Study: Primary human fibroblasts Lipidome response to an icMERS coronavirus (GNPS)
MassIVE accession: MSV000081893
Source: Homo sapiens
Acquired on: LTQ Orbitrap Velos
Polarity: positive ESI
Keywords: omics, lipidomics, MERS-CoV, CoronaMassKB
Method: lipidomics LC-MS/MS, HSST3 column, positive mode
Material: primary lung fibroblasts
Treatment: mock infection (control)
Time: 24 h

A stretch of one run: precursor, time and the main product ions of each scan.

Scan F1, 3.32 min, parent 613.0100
+++ [> 30 %] | 128.9533,149.0447,240.0956,285.0096,286.0090,287.0067,300.0630,355.0674,356.0703,357.0674,358.0683
++ [5–30 %] | 110.0986,123.0423,167.0547,191.0405,201.8411,221.0826,222.0824,223.0790,230.9705,231.2570,239.0937,241.0883,283.0490,288.0053,299.0601,301.0603,401.9879,418.0294,421.9869,480.4476,546.8431

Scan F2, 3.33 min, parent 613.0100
+++ [> 30 %] | 355.1012,356.1063,357.0818,358.1146
++ [5–30 %] | 373.1661,484.2496,568.7780,580.2758,595.1765,604.8759
+ [≤ 5 %] | 221.1281,222.1063,223.0721,237.1888,269.1058,281.1261,282.1413,283.1328,349.3821,371.1427,374.2514,397.1971,411.2949,418.1954,467.1484,483.3746,492.1968,525.2938,531.1724,539.5178,551.5264,553.4174,569.4713,579.2869,581.4070,596.1880

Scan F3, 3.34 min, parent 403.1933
+++ [> 30 %] | 123.0415,137.0571,181.0833,183.0623,195.0988,197.0779,211.0935,255.1197,271.1102,329.1568
++ [5–30 %] | 128.9531,138.0651,151.0723,179.0670,179.1033,199.0359,202.1078,213.0221,237.1098,269.1360,297.1325,371.1673
+ [≤ 5 %] | 104.9927,123.1168,164.9198,165.0509,191.0392,193.0819,197.0566,203.1108,214.0082,238.9414,271.1509,295.1516,343.2058,391.4187

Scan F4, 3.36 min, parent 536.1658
+++ [> 30 %] | 149.0448,281.0510,299.0616,415.0362
++ [5–30 %] | 167.0553,221.0840,223.0633,239.0945,341.0175,344.9760,359.0283
+ [≤ 5 %] | 147.0655,225.0424,326.9655,355.0707,503.1065

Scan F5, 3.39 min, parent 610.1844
+++ [> 30 %] | 355.0695
++ [5–30 %] | 149.0447,221.0839,239.0945,281.0510,285.0093,299.0615,344.9759,400.9844,415.0362,418.9948
+ [≤ 5 %] | 167.0553,225.0425,266.9983,489.0548

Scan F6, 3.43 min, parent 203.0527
+++ [> 30 %] | 143.0836,144.0899,185.1387,186.1319
++ [5–30 %] | 112.0197,147.1909,157.1157,159.0390,161.0694,161.9705,184.0326
+ [≤ 5 %] | 74.0281,113.1077,115.1283,116.0343,123.1643,128.8761,133.1163,156.2055,167.0534,169.1823,171.1386,193.1631

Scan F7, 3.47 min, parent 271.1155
+++ [> 30 %] | 123.0947,140.1418,197.0503,253.1325,254.1664
++ [5–30 %] | 125.0293,137.0334,139.0579,143.0864,150.1958,169.0700,172.1765,173.0722,179.1196,183.1232,189.0878,193.1486,197.9638,205.1836,225.2112,226.1954,227.1711,229.2584,239.1510,240.2628,243.2788,245.0413
+ [≤ 5 %] | 75.9381,109.1137,134.0861,141.1443,180.0925,184.0625,185.1435,215.1180,217.1093

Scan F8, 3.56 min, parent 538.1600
+++ [> 30 %] | 149.0448,281.0510,283.0482,299.0615,300.0624,301.0587,417.0343
++ [5–30 %] | 150.0440,151.0414,167.0553,169.0517,221.0842,223.0648,225.0578,239.0950,282.0511,328.9618,343.0157,344.9749,345.9766,346.9742,359.0258,360.0298,361.0253,415.0355,416.0370
+ [≤ 5 %] | 147.0647,156.9476,222.0844,224.0643,241.0910,326.9658,327.9659,341.0193,342.0189,505.1070

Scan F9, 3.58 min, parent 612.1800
+++ [> 30 %] | 355.0692,356.0699,357.0670
++ [5–30 %] | 149.0446,167.0556,221.0838,222.0841,223.0803,239.0944,241.0909,281.0510,283.0476,285.0090,286.0095,287.0065,299.0614,300.0616,301.0581,402.9821,417.0343,420.9914
+ [≤ 5 %] | 150.0433,151.0410,240.0952,266.9991,282.0505,344.9756,346.9723,400.9857,401.9843,415.0339,416.0385,419.9940,491.0539

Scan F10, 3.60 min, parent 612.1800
+++ [> 30 %] | 355.0732,356.1092,357.0944
++ [5–30 %] | 373.2073,579.1196,594.4580,595.2769
+ [≤ 5 %] | 221.0618,223.0910,281.1070,282.0648,283.1037,357.9751,371.2129,372.2072,568.4620

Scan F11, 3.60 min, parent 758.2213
+++ [> 30 %] | 149.0445,221.0838,225.0424,281.0509,299.0611,341.0170,344.9753,359.0278
++ [5–30 %] | 167.0552,239.0945,285.0092,324.9853,355.0689,415.0356
+ [≤ 5 %] | 106.8876,147.0659,172.2003,197.9197,258.0055,266.9976,283.0311,326.9620

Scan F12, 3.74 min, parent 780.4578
+++ [> 30 %] | 133.0858
++ [5–30 %] | 99.0441,111.0440,125.0597,129.0545,131.0702,137.0595,155.0701,173.0807,175.0964,177.1119,199.0964
+ [≤ 5 %] | 95.0492,113.0597,117.0909,217.1068,221.1382,243.1221,261.1332,287.1486,331.1750

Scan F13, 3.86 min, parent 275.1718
+++ [> 30 %] | 171.1118,194.1258,212.1358,222.1205,240.1307,257.1397,258.1425
++ [5–30 %] | 91.9869,104.1013,106.8897,113.0596,114.0628,123.1163,140.1434,199.0933,201.1579,229.1210,247.1327

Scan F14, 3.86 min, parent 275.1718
+++ [> 30 %] | 59.0473,257.2663,258.1698
++ [5–30 %] | 233.1643,240.1886
+ [≤ 5 %] | 156.2063,171.1646,172.1813,175.1914,191.1279,199.2334,214.1653,215.2324,217.1918,218.2517,243.1916,246.3017,247.1996,256.2103

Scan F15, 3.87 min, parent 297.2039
+++ [> 30 %] | 195.0987,227.1249,297.2029
++ [5–30 %] | 151.0727,165.0883
+ [≤ 5 %] | 213.1091,265.1767

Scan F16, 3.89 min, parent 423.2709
+++ [> 30 %] | 405.2794,414.9099
++ [5–30 %] | 209.2099,223.1383,291.2578,335.3694,349.3316,363.3510,365.2364,391.2391,393.3424,406.4067
+ [≤ 5 %] | 218.1867,235.1592,237.2148,239.2122,241.3026,249.2098,253.2376,281.2035,296.2415,302.3785,305.2162,309.2809,319.2984,321.3499,323.3453,329.2879,347.3473,351.2805,353.2801,359.2881,377.3286,387.3865,388.2419,415.7100

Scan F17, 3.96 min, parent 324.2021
+++ [> 30 %] | 293.1327
++ [5–30 %] | 140.1431,145.8946,210.1756,293.1718,306.1688,306.2515
+ [≤ 5 %] | 99.8542,139.0715,139.9459,172.0481,210.0848

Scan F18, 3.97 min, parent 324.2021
+++ [> 30 %] | 289.2027,306.2783,307.1807
++ [5–30 %] | 109.0650,140.0666,169.0797,222.1600,239.2338,240.2577,251.0456,253.2099,254.2827,263.0967,264.1886,266.1981,267.1062,280.1356,281.1747,288.1909,292.2395,293.2203,295.2325,305.2568
+ [≤ 5 %] | 131.9941,141.1557,152.1132,154.0779,195.0822,216.1156,219.2253,225.0193,260.2202,265.0688,277.1362,278.1180,316.2609

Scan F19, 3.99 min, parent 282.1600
+++ [> 30 %] | 133.0494,133.0858,177.0755,177.1118,265.1279
+ [≤ 5 %] | 140.1432,178.0157,221.1015,222.1548,250.1922,265.1642

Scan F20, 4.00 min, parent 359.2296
+++ [> 30 %] | 123.0415,137.0571,143.1178,197.0780,211.0936
++ [5–30 %] | 139.0729,165.0517,179.0674,181.0829,183.0625,183.1123,195.0990,197.1146,221.1509,223.1433,225.1097,255.1196,269.1356,271.1143,271.1521,285.1310,327.1725,341.1858
+ [≤ 5 %] | 98.0965,138.1283,140.1425,151.0712,152.1069,153.0515,165.0874,213.1098,227.0868,239.0890,253.1046,255.1526,267.1212

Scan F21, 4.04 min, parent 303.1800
+++ [> 30 %] | 303.1769
++ [5–30 %] | 163.0723
+ [≤ 5 %] | 106.1241,113.0601,131.0804,135.0805,137.0572,139.0726,139.0811,155.0679,172.1323,172.1694,197.0787,213.1088,219.1364,223.9893,229.1020,231.0416,231.1328,233.7575,239.1243

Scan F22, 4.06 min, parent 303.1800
+++ [> 30 %] | 271.1224,285.1169
++ [5–30 %] | 137.0804,141.0793,197.1494,229.1151,239.1259,243.1546,255.2940,286.2154
+ [≤ 5 %] | 113.0945,123.0432,151.0537,155.0555,156.1461,171.1897,191.1708,202.1348,213.1182,215.2202,216.1691,231.1161,244.2687,247.1421,249.0805,256.2185,259.1908,261.2562,267.2140,268.1604,273.2162

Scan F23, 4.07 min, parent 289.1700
+++ [> 30 %] | 257.2090,271.1946,272.1641
++ [5–30 %] | 123.1141,185.1745,202.2251,213.2579,215.1681,225.2081,229.1837,230.1718,231.2668,233.2014,243.2198,247.2697,254.2308,261.2100,270.2865
+ [≤ 5 %] | 97.1222,111.1441,140.1445,141.0251,143.0426,151.1368,156.0830,157.1599,159.1957,169.1577,192.1443,199.2195,214.1707,227.2779,236.0552,242.2570,244.2996,259.2599

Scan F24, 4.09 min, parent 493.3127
+++ [> 30 %] | 187.0608
++ [5–30 %] | 239.0726,417.1298,419.3313,461.2592,464.3572,475.3031,476.3000,481.5670,487.3038
+ [≤ 5 %] | 154.1823,187.9485,195.1117,213.1203,245.1394,253.1223,255.2041,267.2018,271.1902,277.1860,279.2153,285.1127,287.2830,307.2467,311.0740,323.3554,343.0696,399.1832,429.3398,433.2960,435.3376,445.4586,449.3492,459.4492,463.3369,484.6555

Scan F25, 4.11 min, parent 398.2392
+++ [> 30 %] | 295.2082,329.0758,362.6515,363.3223,366.2378,380.2689,381.2238,389.3326
++ [5–30 %] | 133.1169,195.0694,209.1554,235.2562,239.1685,241.1455,256.9436,266.1534,267.1808,271.7599,278.1866,279.2342,280.1815,301.1756,310.2191,315.7693,324.2647,325.2650,337.2792,338.2149,340.2662,341.2164,345.3452,353.3723,354.2849,376.3233,379.2797,390.2213

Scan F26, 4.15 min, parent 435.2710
+++ [> 30 %] | 187.1434,322.9564,377.2012,403.2890,417.3062,418.3800,426.7695
++ [5–30 %] | 187.9403,195.2088,211.1703,213.1686,229.1536,250.1296,255.1765,264.9933,271.2186,285.9030,287.2364,293.2672,303.3125,317.2675,321.0586,325.0553,329.2876,335.3238,343.3589,345.1229,347.3152,359.3600,361.2585,375.2667,399.3358,405.3324,406.3504,407.1962,419.2946

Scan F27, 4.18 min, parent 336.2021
+++ [> 30 %] | 122.9965,301.0715,318.2393,319.1636
++ [5–30 %] | 97.0541,101.1148,115.0658,141.0113,143.0187,157.0902,169.0265,173.0444,201.0613,242.9856,251.1243,261.1758
+ [≤ 5 %] | 99.1116,108.9984,121.0960,125.0566,137.0198,139.0764,155.1166,165.1092,183.0671,203.1342,227.1702,245.0896,248.1905,263.2036,278.2323,279.1992,283.2003,285.1809,291.0853

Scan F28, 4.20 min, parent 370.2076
+++ [> 30 %] | 353.1859
++ [5–30 %] | 133.0150,177.0498,221.0390,265.1070
+ [≤ 5 %] | 88.9983

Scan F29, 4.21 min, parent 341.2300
+++ [> 30 %] | 195.0987
++ [5–30 %] | 165.0883,271.1513,277.1770,309.2030,341.2277
+ [≤ 5 %] | 209.0782,241.1406,247.1664

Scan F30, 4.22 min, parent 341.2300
+++ [> 30 %] | 195.1263,271.2024
++ [5–30 %] | 277.2155,309.2453
+ [≤ 5 %] | 209.1265,267.1898,271.9732,323.2411

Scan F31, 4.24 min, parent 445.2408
+++ [> 30 %] | 195.0770,253.1788,311.2251,313.2044,371.2236,429.0616
++ [5–30 %] | 123.0410,137.0105,181.0914,183.1228,197.1087,237.1602,239.1778,255.1674,297.1891,353.2356,385.3530,427.3394
+ [≤ 5 %] | 139.0992,140.1242,179.1300,209.1857,235.2045,267.1537,295.2057,307.2610,309.2903,325.2047,327.2295,341.0914,355.2506,367.3451,387.2675,388.3560,413.2894,415.2380

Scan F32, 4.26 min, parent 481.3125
+++ [> 30 %] | 157.0640,367.3362,369.2237,387.1881,405.1874,423.2746,463.3424,472.8025
++ [5–30 %] | 99.0518,123.0324,155.0961,181.1228,215.0239,235.2039,291.2187,295.2513,297.2556,349.2943,353.2345,368.4498,371.2653,407.3373,421.2270,422.4184,449.2350,462.5117,464.4369
+ [≤ 5 %] | 137.1096,293.1803,307.2550,329.1479,335.3379,351.2795,403.4016,435.2711,446.2944

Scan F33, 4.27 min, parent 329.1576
+++ [> 30 %] | 255.1198,329.1567
++ [5–30 %] | 123.0415,137.0571,181.0833,183.0624,195.0986,197.0779,197.1144
+ [≤ 5 %] | 95.0467,125.0209,136.0491,138.0650,139.0728,165.0519,237.1096,239.0886,255.1569,269.1710

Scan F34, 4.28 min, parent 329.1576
+++ [> 30 %] | 197.1427,255.1797
++ [5–30 %] | 123.0566,137.0652,181.0976,183.0591,195.0763,237.1838,239.1295,269.2126,311.2450
+ [≤ 5 %] | 95.0552,124.9729,138.0521,139.0287,165.1181,211.1351,251.1412,253.0368

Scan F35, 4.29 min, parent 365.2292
+++ [> 30 %] | 305.1191,307.1512,333.0996,347.3499
++ [5–30 %] | 137.0667,179.1864,207.2188,209.1542,221.2123,223.0991,227.0574,233.1412,247.1617,251.1424,265.0396,277.1581,289.1747,291.2288,292.1353,293.2537,301.2811,303.2535,308.3021,319.2634,329.1819,330.2446,337.2995,348.2109
+ [≤ 5 %] | 127.0907,174.0917,177.1085,252.1508,263.1633,295.2835,321.2576,323.2705

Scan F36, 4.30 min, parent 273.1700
+++ [> 30 %] | 197.1512,255.1952,256.1665
++ [5–30 %] | 138.1168,195.1542,196.0885,199.1767,213.1754,214.1957,215.2338,226.2732,227.2197,237.1812,241.1630,245.2485
+ [≤ 5 %] | 114.1299,123.1097,139.0591,181.8430,183.1901,187.2005,198.1565,240.2791,254.2980

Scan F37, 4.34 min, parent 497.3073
+++ [> 30 %] | 465.2666
++ [5–30 %] | 195.0641,239.0792,271.1183,315.1499,433.2216,488.1138
+ [≤ 5 %] | 227.0850,241.1706,437.3995,439.3794,479.3158,488.8924

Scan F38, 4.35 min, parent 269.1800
+++ [> 30 %] | 251.2286
++ [5–30 %] | 123.0921,165.1419,169.1609,205.2364,209.1979,223.1945,233.1944
+ [≤ 5 %] | 151.0938,167.1082,179.1617,181.1102,189.1784,191.1252,195.1691,207.1827,211.1919,212.2283,237.1888

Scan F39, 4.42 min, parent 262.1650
+++ [> 30 %] | 227.0062,244.1526,245.1159
++ [5–30 %] | 97.0780,99.0229,109.1212,113.1140,127.0737,171.1345,185.0518,188.1394,217.0987,220.1992,227.8492,230.0945,233.2655,234.2048
+ [≤ 5 %] | 95.1311,101.0546,115.0052,125.1347,129.1111,149.0451,157.0404,167.1534,189.2181,202.0800,204.2125,206.1062,209.1514,213.1594,216.1146

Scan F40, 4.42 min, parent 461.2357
+++ [> 30 %] | 123.0417,181.0835,195.0990,255.1202
++ [5–30 %] | 137.0573,138.0652,139.0730,183.0627,197.0782,197.1145,237.1097,237.1459,239.1254,253.1411,269.1358,313.1624,329.1573,387.2009,461.2349
+ [≤ 5 %] | 95.0469,125.0209,140.1434,151.0731,152.0809,165.0521,179.1043,193.1196,209.1147,255.1588,269.1718,295.1514,311.1826,355.1729,429.2091
